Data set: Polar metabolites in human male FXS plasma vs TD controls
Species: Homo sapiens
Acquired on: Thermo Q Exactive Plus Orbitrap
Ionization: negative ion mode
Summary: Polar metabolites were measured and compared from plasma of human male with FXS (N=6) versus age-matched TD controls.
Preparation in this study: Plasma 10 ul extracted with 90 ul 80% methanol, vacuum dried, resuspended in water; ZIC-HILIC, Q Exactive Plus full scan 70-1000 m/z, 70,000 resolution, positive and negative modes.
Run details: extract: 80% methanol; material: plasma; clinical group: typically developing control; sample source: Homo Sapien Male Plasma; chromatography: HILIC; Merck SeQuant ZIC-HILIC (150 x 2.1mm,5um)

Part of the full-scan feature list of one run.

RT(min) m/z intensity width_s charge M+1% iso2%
1.93 483.370 1.0e6 12 1 38 -
1.93 509.385 8.5e5 10 1 34 -
1.93 535.401 8.4e5 11 1 48 -
1.94 465.359 2.3e6 11 1 30 -
1.94 439.343 1.2e6 13 - - -
1.94 489.359 9.0e5 11 - - -
1.96 291.125 3.4e6 9 2 36 -
1.96 818.557 3.1e6 14 1 46 30
1.96 225.186 1.7e6 10 1 16 -
1.96 437.327 1.1e6 11 1 25 -
1.96 238.077 2.8e6 9 2 29 -
1.96 374.245 2.0e6 9 1 23 -
1.98 199.170 5.3e6 10 1 13 -
1.98 83.024 3.9e6 24 - - -
1.98 254.623 1.7e6 10 2 34 -
1.98 131.035 1.3e6 6 - - -
1.99 413.201 1.3e6 8 1 19 -
2.01 213.022 1.5e6 9 - - -
2.01 365.270 1.0e6 11 1 26 -
2.03 218.097 1.3e6 9 1 19 -
2.05 171.138 7.0e6 9 1 11 -
2.05 134.046 5.2e6 24 - - -
2.05 255.631 1.6e6 9 2 31 -
2.05 183.138 1.0e6 10 - - -
2.05 313.120 9.3e5 9 1 22 -
2.08 169.122 1.4e6 11 - - -
2.10 157.122 2.1e6 11 1 11 -
2.10 131.035 1.1e6 9 - - -
2.12 245.049 6.9e6 7 1 11 4
2.12 199.006 5.3e6 7 1 8 4
2.12 229.017 1.0e6 7 1 9 -
2.12 498.290 9.9e5 8 1 40 -
2.12 449.255 9.8e5 9 1 26 -
2.13 500.279 2.5e6 10 1 29 -
2.13 478.295 2.1e6 10 1 26 -
2.15 215.001 4.8e6 9 1 10 -
2.15 476.279 3.7e6 9 1 27 -
2.15 165.091 1.2e6 10 1 10 -
2.15 584.358 5.4e6 11 1 29 7
2.15 604.326 3.4e6 10 1 32 -
2.15 437.268 2.1e6 10 1 23 4
2.15 457.236 1.1e6 10 - - -
2.17 224.061 5.5e6 12 2 22 -
2.17 459.252 1.4e6 10 1 49 -
2.17 606.343 8.7e5 10 - - -
2.18 580.326 1.7e7 11 1 30 -
2.18 582.342 7.1e6 10 1 30 -
2.18 435.252 4.2e6 11 1 26 -
2.18 518.326 9.9e5 9 1 30 -
2.19 433.236 6.5e6 11 1 24 -
2.19 143.107 5.7e6 7 1 9 -
2.19 494.326 1.1e6 11 1 31 -
2.20 556.326 1.9e7 11 1 29 5
2.20 409.236 7.9e6 11 1 21 3
2.22 311.223 1.6e6 13 1 20 -
2.24 187.006 1.0e8 10 1 8 4
2.24 107.049 2.1e6 11 1 8 -
2.24 155.107 1.3e6 10 2 18 -
2.27 153.018 1.3e6 10 - - -
2.27 246.075 1.2e6 7 2 22 -
2.29 291.125 2.2e6 9 2 34 -
2.29 583.257 1.2e6 10 1 39 9
2.29 131.035 9.7e5 11 - - -
2.29 242.176 8.9e5 8 1 14 -
2.31 448.307 6.5e6 9 1 30 5
2.32 391.286 2.7e6 9 1 26 4
2.36 207.012 8.9e5 9 - - -
2.36 263.628 1.8e6 7 2 36 -
2.41 129.055 3.0e7 9 1 7 1
2.41 134.046 5.5e6 9 - - -
2.41 112.984 1.4e6 16 - - -
2.41 285.126 9.2e5 5 1 17 -
2.41 267.124 2.5e6 5 1 15 -
2.43 203.001 2.2e6 9 1 8 5
2.43 115.075 1.3e6 9 - - -
2.43 464.302 1.1e6 5 1 28 5
2.48 131.035 1.5e6 6 - - -
2.50 172.990 3.3e7 10 1 6 4
2.50 116.906 1.7e7 11 1 1 103
2.50 106.040 1.3e7 7 - - -
2.50 134.046 6.0e6 6 - - -
2.50 120.900 6.0e6 11 - - -
2.50 160.896 4.9e6 11 1 2 102
2.50 132.056 3.9e6 23 - - -
2.50 93.033 1.9e6 16 1 8 -
2.50 164.890 1.7e6 11 - - -
2.50 105.045 1.2e6 10 - - -
2.55 131.035 1.4e6 4 - - -
2.55 135.044 1.0e6 23 - - -
2.60 134.046 6.2e6 6 - - -
2.62 94.979 9.2e6 84 - - -
2.62 76.969 2.7e6 56 - - -
2.65 131.035 1.6e6 6 - - -
2.67 106.040 1.6e7 13 - - -
2.67 83.024 3.8e6 11 1 3 -
2.67 91.029 2.0e6 13 1 6 -
2.67 120.056 1.5e6 13 1 7 8
2.67 134.035 1.5e6 13 1 7 -
2.67 92.024 1.5e6 11 - - -
2.67 157.051 1.5e6 11 1 8 -
2.67 130.040 1.4e6 7 1 5 -
2.67 171.067 1.4e6 13 - - -
2.67 133.051 1.3e6 13 - - -
2.67 163.062 1.1e6 11 - - -
2.67 136.050 1.1e6 6 - - -
2.67 122.035 1.1e6 7 - - -
2.67 159.067 1.1e6 13 - - -
2.67 124.050 9.9e5 6 - - -
2.67 147.067 9.5e5 13 - - -
2.67 81.044 8.9e5 21 - - -
2.67 107.024 8.8e5 13 - - -
2.72 91.021 3.7e6 16 - - -
2.77 134.046 5.6e6 9 - - -
2.84 188.986 1.9e7 10 1 6 4
2.84 115.039 1.5e6 20 - - -
2.84 109.028 8.6e5 10 - - -
2.98 134.046 5.5e6 12 - - -
3.01 91.029 1.5e6 10 1 5 -
3.01 131.035 1.1e6 7 1 7 -
3.05 178.050 1.9e6 24 - - -
3.08 94.979 9.0e6 4 - - -
3.12 135.011 4.7e6 16 1 6 5
3.15 131.035 8.3e5 9 - - -
3.20 126.935 8.5e6 14 1 2 70
3.20 91.029 1.1e6 9 - - -
3.20 130.929 1.0e6 14 - - -
3.22 82.945 3.4e6 14 - - -
3.22 84.942 2.4e6 14 - - -
3.24 154.946 1.5e6 50 - - -
3.24 117.054 1.2e6 24 1 6 -
3.27 134.046 5.3e6 11 - - -
3.27 131.035 9.6e5 6 1 7 -
3.29 94.979 9.4e6 13 - - -
3.32 182.012 3.1e6 16 1 4 5
3.34 259.010 3.8e6 14 2 21 -
3.44 107.035 7.4e6 29 - - -
3.44 83.024 4.0e6 17 1 3 -
3.44 109.039 3.3e6 29 - - -
3.44 145.051 3.2e6 16 1 7 -
3.44 91.029 2.0e6 17 - - -
3.44 121.051 1.4e6 30 1 5 -
3.44 131.035 1.4e6 13 - - -
3.44 118.040 1.3e6 29 1 6 -
3.44 148.051 1.3e6 17 1 9 -
3.44 134.035 1.2e6 24 1 7 -
3.44 136.050 1.1e6 19 - - -
3.44 123.055 9.7e5 118 - - -
3.44 186.078 8.3e5 16 1 9 -
3.51 172.957 4.3e6 69 - - -
3.51 128.034 9.5e5 17 - - -
3.53 154.946 1.9e6 26 - - -
3.56 134.046 5.3e6 9 - - -
3.60 94.979 9.7e6 19 - - -
3.63 76.969 2.9e6 63 - - -
3.63 227.997 1.5e6 12 1 8 5
3.65 137.035 1.3e6 22 1 7 -
3.65 131.035 1.2e6 13 - - -
3.68 133.991 1.7e6 14 1 3 5
3.68 91.029 1.5e6 14 - - -
3.68 128.034 9.4e5 37 - - -
3.68 80.964 9.0e5 39 - - -
3.82 212.002 1.4e7 13 1 8 4
3.82 134.046 4.9e6 6 - - -
3.89 204.066 1.5e6 14 1 10 -
3.92 134.046 5.0e6 6 - - -
3.92 154.946 1.8e6 11 - - -
3.92 91.029 1.1e6 6 - - -
3.92 131.035 1.0e6 6 - - -
3.94 94.979 9.8e6 6 - - -
3.94 165.041 2.2e6 14 1 6 -
3.96 172.957 4.4e6 20 - - -
4.01 187.006 1.9e6 6 - - -
4.01 131.035 9.0e5 6 - - -
4.08 91.029 1.4e6 12 - - -
4.11 134.046 5.0e6 7 - - -
4.13 94.979 1.0e7 9 - - -
4.13 103.039 2.3e6 20 1 5 -
4.16 82.028 1.3e6 32 - - -
4.18 106.040 1.2e7 13 - - -
4.23 134.046 5.2e6 9 - - -
4.23 172.957 5.2e6 17 - - -
4.23 154.946 2.3e6 20 - - -
4.25 87.007 2.6e6 17 1 4 -
4.25 220.101 2.2e6 19 - - -
4.28 94.979 1.1e7 6 - - -
4.28 92.974 1.2e6 13 - - -
4.32 110.975 1.9e6 13 - - -
4.32 131.035 1.0e6 7 - - -
4.37 154.946 2.2e6 34 - - -
4.42 94.979 1.2e7 10 - - -
4.44 131.035 1.7e6 4 - - -
4.49 82.953 4.5e6 4 - - -
4.51 84.950 3.0e6 6 - - -
4.59 82.953 9.9e6 11 - - -
4.61 134.046 5.4e6 11 - - -
4.61 83.024 2.6e6 31 - - -
4.61 128.034 1.1e6 33 - - -
4.63 91.029 1.3e6 24 - - -
4.63 131.035 1.0e6 7 1 6 -
4.66 112.050 1.0e7 14 1 4 -
